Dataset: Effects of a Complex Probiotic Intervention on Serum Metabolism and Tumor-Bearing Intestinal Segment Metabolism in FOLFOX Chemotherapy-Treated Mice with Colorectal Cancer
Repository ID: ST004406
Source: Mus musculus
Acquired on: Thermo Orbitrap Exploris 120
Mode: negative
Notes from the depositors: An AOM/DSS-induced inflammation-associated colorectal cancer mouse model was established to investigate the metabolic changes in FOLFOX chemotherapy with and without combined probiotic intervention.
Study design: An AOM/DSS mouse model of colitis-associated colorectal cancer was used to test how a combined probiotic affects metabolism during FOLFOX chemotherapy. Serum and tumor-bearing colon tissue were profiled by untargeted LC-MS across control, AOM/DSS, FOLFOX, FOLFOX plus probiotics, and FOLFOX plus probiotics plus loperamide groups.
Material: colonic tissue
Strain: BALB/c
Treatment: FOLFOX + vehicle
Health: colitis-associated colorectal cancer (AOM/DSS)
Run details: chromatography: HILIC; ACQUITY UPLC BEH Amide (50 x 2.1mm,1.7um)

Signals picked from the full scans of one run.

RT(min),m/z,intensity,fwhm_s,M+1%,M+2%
0.19,666.058,1.0e6,3,43,-
0.19,649.123,3.7e5,3,-,-
0.21,217.976,5.9e5,3,-,-
0.22,566.253,1.4e6,2,-,-
0.22,547.305,1.4e6,2,-,-
0.22,479.318,1.4e6,2,-,-
0.22,271.984,1.2e6,3,-,-
0.22,477.302,1.2e6,2,-,-
0.22,549.284,1.1e6,2,-,-
0.22,321.209,1.0e6,2,-,-
0.22,215.072,7.4e5,3,-,-
0.22,563.279,7.2e5,2,-,-
0.22,234.983,5.6e5,3,-,-
0.22,257.968,5.1e5,3,-,-
0.22,378.155,2.9e5,3,-,-
0.23,397.225,1.5e6,3,-,-
0.23,200.060,1.0e6,3,-,-
0.23,410.160,1.0e6,4,-,-
0.23,396.144,9.0e5,2,-,-
0.23,252.072,8.3e5,3,-,-
0.23,307.157,7.7e5,3,-,-
0.23,426.134,7.2e5,4,-,-
0.23,495.312,4.4e5,4,-,-
0.23,183.004,3.8e5,4,-,-
0.24,126.904,1.5e6,3,-,-
0.24,250.144,1.2e6,2,-,-
0.24,497.328,9.4e5,3,-,-
0.24,323.167,8.5e5,3,-,-
0.24,509.329,5.8e5,3,-,-
0.26,681.509,9.8e5,5,-,-
0.26,483.313,5.8e5,3,-,-
0.28,237.149,1.5e6,5,-,-
0.29,427.178,1.4e6,4,-,-
0.29,75.008,1.4e6,5,-,-
0.29,276.028,8.0e5,5,-,-
0.31,1060.791,1.6e6,3,-,-
0.31,311.294,1.4e6,7,-,-
0.31,268.235,1.4e6,2,-,-
0.31,1087.811,1.1e6,2,-,-
0.31,70.312,9.4e5,5,-,-
0.31,385.309,8.1e5,4,-,-
0.31,81.808,7.1e5,3,-,-
0.32,220.060,1.5e6,5,-,-
0.32,405.226,9.0e5,6,-,-
0.32,297.278,8.1e5,5,-,-
0.33,483.272,1.5e6,10,32,85
0.33,409.234,9.0e5,5,-,-
0.33,871.581,8.8e5,4,-,-
0.33,400.277,6.7e5,5,-,-
0.33,1086.805,6.4e5,3,-,-
0.33,155.061,3.8e5,7,-,-
0.33,283.056,3.4e5,3,-,-
0.34,337.235,1.4e6,6,-,-
0.34,379.224,1.1e6,5,-,-
0.34,365.266,8.8e5,5,-,-
0.34,459.258,5.9e5,5,-,-
0.34,366.224,5.4e5,3,-,-
0.34,311.285,4.8e5,3,-,-
0.34,403.250,4.2e5,3,-,-
0.35,423.219,1.4e6,4,-,-
0.35,388.209,1.1e6,5,-,-
0.35,160.040,1.1e6,7,-,-
0.35,401.209,8.4e5,5,-,-
0.35,581.454,8.1e5,5,52,-
0.35,353.209,7.5e5,6,-,-
0.35,283.284,6.6e5,4,-,-
0.35,343.264,6.2e5,4,-,-
0.35,427.250,6.2e5,3,-,-
0.35,156.004,6.1e5,6,-,-
0.35,100.933,6.1e5,4,-,-
0.35,154.036,5.5e5,7,-,-
0.35,425.208,5.3e5,3,-,-
0.35,380.253,4.1e5,4,-,-
0.35,116.071,3.2e5,12,-,-
0.36,255.245,1.4e6,5,-,-
0.36,605.453,1.3e6,4,-,-
0.36,281.273,1.1e6,3,-,-
0.36,412.209,1.0e6,4,-,-
0.36,428.183,9.8e5,4,-,-
0.36,653.452,8.8e5,3,-,-
0.36,404.182,8.8e5,4,-,-
0.36,629.452,8.5e5,4,-,-
0.36,557.454,7.8e5,5,-,-
0.36,206.081,6.4e5,5,-,-
0.36,317.248,6.4e5,5,-,-
0.36,669.426,6.2e5,3,-,-
0.36,677.451,6.0e5,3,-,-
0.36,456.307,5.8e5,5,-,-
0.36,621.427,5.8e5,3,-,-
0.36,531.257,5.1e5,3,-,-
0.36,623.441,5.0e5,3,-,-
0.36,176.071,4.3e5,4,-,-
0.36,465.302,3.3e5,7,-,-
0.38,494.274,1.4e6,3,-,-
0.38,252.204,5.6e5,5,-,-
0.38,133.991,4.9e5,3,-,-
0.38,649.446,4.6e5,3,-,-
0.38,137.010,4.2e5,13,-,-
0.38,215.001,3.7e5,4,-,-
0.38,673.448,3.4e5,3,-,-
0.38,258.241,3.4e5,3,-,-
0.38,85.501,3.2e5,4,-,-
0.38,135.045,3.2e5,13,-,-
0.38,117.928,3.1e5,13,-,-
0.38,341.248,3.0e5,3,-,-
0.39,100.004,1.5e6,4,-,-
0.39,442.243,1.1e6,3,-,-
0.39,496.289,1.0e6,3,-,-
0.39,401.289,8.1e5,5,-,-
0.39,534.271,7.6e5,4,-,-
0.39,206.045,7.1e5,4,-,-
0.39,160.024,5.8e5,5,-,-
0.39,498.305,5.1e5,3,-,-
0.39,428.274,4.5e5,6,-,-
0.39,95.952,4.0e5,15,-,-
0.40,86.024,1.6e6,5,-,-
0.40,384.256,1.5e6,3,-,-
0.40,317.211,1.5e6,3,-,-
0.40,190.050,1.4e6,4,-,-
0.40,510.270,1.1e6,2,-,-
0.40,98.024,8.8e5,9,-,-
0.40,148.040,7.6e5,11,-,-
0.40,112.954,7.6e5,13,-,-
0.40,155.020,6.4e5,6,-,-
0.40,401.232,6.0e5,4,-,-
0.40,316.134,5.5e5,3,-,-
0.40,200.049,5.5e5,6,-,-
0.40,248.972,3.9e5,14,-,-
0.40,765.504,3.4e5,6,-,-
0.41,248.055,1.0e6,2,-,-
0.41,493.241,9.9e5,3,-,-
0.41,169.123,9.5e5,3,-,-
0.41,91.055,8.3e5,3,-,-
0.41,325.273,5.2e5,3,-,-
0.41,486.272,5.1e5,7,-,-
0.42,455.263,1.3e6,5,-,-
0.42,453.247,1.2e6,5,-,-
0.42,509.272,1.2e6,2,-,-
0.42,533.273,9.9e5,5,-,-
0.42,394.061,9.2e5,3,-,-
0.42,501.247,9.2e5,7,39,-
0.42,487.290,8.9e5,5,-,-
0.42,429.247,8.0e5,5,-,-
0.42,362.035,5.0e5,3,-,-
0.42,180.066,4.7e5,3,-,-
0.42,367.248,4.5e5,3,-,-
0.42,457.279,3.7e5,3,-,-
0.43,359.221,1.5e6,4,29,-
0.43,208.985,1.5e6,5,-,-
0.43,241.072,1.3e6,2,-,-
0.43,468.222,1.2e6,3,-,-
0.43,361.198,1.1e6,2,-,-
0.43,85.029,8.8e5,4,-,-
0.43,443.173,8.6e5,4,-,-
0.43,167.107,8.0e5,3,-,-
0.43,261.185,7.1e5,3,-,-
0.43,422.326,6.9e5,5,-,-
0.43,187.133,5.1e5,3,-,-
0.43,210.982,4.5e5,3,-,-
0.43,445.188,3.7e5,5,-,-
0.43,130.087,3.3e5,44,-,-
0.43,262.019,2.7e5,3,-,-
0.43,872.584,2.2e5,3,-,-
0.44,243.195,1.6e6,3,-,-
0.44,115.003,1.6e6,6,-,-
0.44,357.047,1.1e6,3,-,-
0.44,269.943,1.1e6,3,-,-
0.44,359.045,9.2e5,3,-,-
0.44,595.238,8.8e5,2,-,-
0.44,221.081,8.7e5,2,-,-
0.44,313.098,8.4e5,3,-,-
0.44,217.002,5.8e5,9,-,-
0.44,421.221,5.7e5,3,-,-
0.44,271.959,4.4e5,3,-,-
0.44,269.961,4.2e5,3,-,-
0.44,237.149,3.8e5,5,-,-
0.44,311.221,3.2e5,5,-,-
0.44,819.551,3.0e5,5,-,-
0.44,255.011,2.9e5,3,-,-
0.44,169.849,2.8e5,4,-,-
0.44,845.563,2.5e5,3,-,-
0.44,529.282,2.5e5,5,-,-
0.44,179.038,2.3e5,8,-,-
0.45,435.286,1.6e6,3,22,-
0.45,140.986,8.9e5,11,-,-
0.45,226.011,8.5e5,4,-,-
0.45,155.107,8.4e5,3,-,-
0.45,265.180,8.3e5,4,-,-
0.45,335.222,7.2e5,8,-,-
0.45,821.568,3.8e5,4,-,-
0.45,843.549,3.7e5,4,-,-
0.45,270.945,3.6e5,3,-,-
0.45,272.943,3.4e5,3,-,-
0.45,847.580,3.2e5,3,-,-
0.45,142.025,3.0e5,18,-,-
0.45,254.932,2.5e5,3,-,-
0.45,792.575,2.2e5,3,-,-
0.45,189.087,2.0e5,3,-,-
0.45,128.035,1.8e5,9,-,-
0.45,191.038,1.5e5,7,-,-
